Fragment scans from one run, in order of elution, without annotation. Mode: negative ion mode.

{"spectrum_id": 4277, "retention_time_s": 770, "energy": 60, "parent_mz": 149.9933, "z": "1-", "peaks": [
  {"mz": 61.987, "I": 933},
  {"mz": 62.063, "I": 580},
  {"mz": 63.991, "I": 1000},
  {"mz": 93.862, "I": 619}
]}

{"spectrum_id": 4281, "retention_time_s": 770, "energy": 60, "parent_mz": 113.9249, "peaks": [
  {"mz": 97.930, "I": 1000},
  {"mz": 113.925, "I": 207}
]}

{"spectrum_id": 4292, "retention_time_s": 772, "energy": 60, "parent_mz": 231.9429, "peaks": [
  {"mz": 61.987, "I": 1000}
]}

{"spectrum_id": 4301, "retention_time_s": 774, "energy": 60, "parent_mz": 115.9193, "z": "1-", "peaks": [
  {"mz": 99.924, "I": 1000},
  {"mz": 100.925, "I": 78},
  {"mz": 115.919, "I": 122}
]}

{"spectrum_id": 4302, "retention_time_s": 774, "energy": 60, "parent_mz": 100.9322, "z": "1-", "peaks": [
  {"mz": 99.924, "I": 1000},
  {"mz": 100.924, "I": 85},
  {"mz": 100.932, "I": 65},
  {"mz": 100.959, "I": 111}
]}

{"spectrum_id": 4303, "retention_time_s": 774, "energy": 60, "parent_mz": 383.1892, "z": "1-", "peaks": [
  {"mz": 61.987, "I": 100},
  {"mz": 99.924, "I": 1000},
  {"mz": 103.062, "I": 54},
  {"mz": 115.919, "I": 92},
  {"mz": 116.927, "I": 835},
  {"mz": 117.928, "I": 54},
  {"mz": 178.826, "I": 59},
  {"mz": 182.967, "I": 56},
  {"mz": 227.986, "I": 52}
]}

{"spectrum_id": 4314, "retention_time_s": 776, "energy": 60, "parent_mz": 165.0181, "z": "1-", "peaks": [
  {"mz": 63.978, "I": 162},
  {"mz": 66.008, "I": 1000},
  {"mz": 77.870, "I": 156},
  {"mz": 96.888, "I": 170}
]}

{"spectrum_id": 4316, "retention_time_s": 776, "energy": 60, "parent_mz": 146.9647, "peaks": [
  {"mz": 61.987, "I": 1000}
]}

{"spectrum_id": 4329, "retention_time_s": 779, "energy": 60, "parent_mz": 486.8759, "peaks": [
  {"mz": 73.533, "I": 285},
  {"mz": 73.992, "I": 225},
  {"mz": 74.789, "I": 215},
  {"mz": 92.344, "I": 1000},
  {"mz": 94.461, "I": 240},
  {"mz": 194.443, "I": 273},
  {"mz": 376.450, "I": 293}
]}

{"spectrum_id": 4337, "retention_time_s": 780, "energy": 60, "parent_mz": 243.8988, "peaks": [
  {"mz": 61.987, "I": 1000},
  {"mz": 89.924, "I": 15},
  {"mz": 119.922, "I": 14}
]}

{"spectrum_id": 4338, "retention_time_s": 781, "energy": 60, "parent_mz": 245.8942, "peaks": [
  {"mz": 61.987, "I": 1000},
  {"mz": 63.991, "I": 11},
  {"mz": 91.920, "I": 19},
  {"mz": 115.919, "I": 15},
  {"mz": 121.919, "I": 16},
  {"mz": 146.850, "I": 15},
  {"mz": 220.817, "I": 13}
]}

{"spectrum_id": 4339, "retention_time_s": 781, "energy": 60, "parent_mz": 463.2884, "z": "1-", "peaks": [
  {"mz": 61.987, "I": 43},
  {"mz": 79.956, "I": 70},
  {"mz": 91.980, "I": 41},
  {"mz": 96.959, "I": 1000},
  {"mz": 113.913, "I": 47},
  {"mz": 142.186, "I": 46}
]}

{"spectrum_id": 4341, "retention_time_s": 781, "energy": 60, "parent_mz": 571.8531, "peaks": [
  {"mz": 84.581, "I": 364},
  {"mz": 90.194, "I": 377},
  {"mz": 92.339, "I": 786},
  {"mz": 92.345, "I": 1000},
  {"mz": 96.185, "I": 346},
  {"mz": 173.192, "I": 394},
  {"mz": 253.016, "I": 388},
  {"mz": 452.839, "I": 419}
]}

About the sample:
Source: Rattus norvegicus
Instrument: Thermo Q Exactive Orbitrap
Preparation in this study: Feces (100 mg) extracted with 75% methanol, sonicated, centrifuged and filtered; reversed-phase UPLC HSS T3 column, Thermo Q Exactive Orbitrap.
Sample: treatment: Rhododendron molle extract; dose: 0.315 g/kg body weight; time: 2 weeks; material: feces; health: CCl4-induced liver fibrosis
Title: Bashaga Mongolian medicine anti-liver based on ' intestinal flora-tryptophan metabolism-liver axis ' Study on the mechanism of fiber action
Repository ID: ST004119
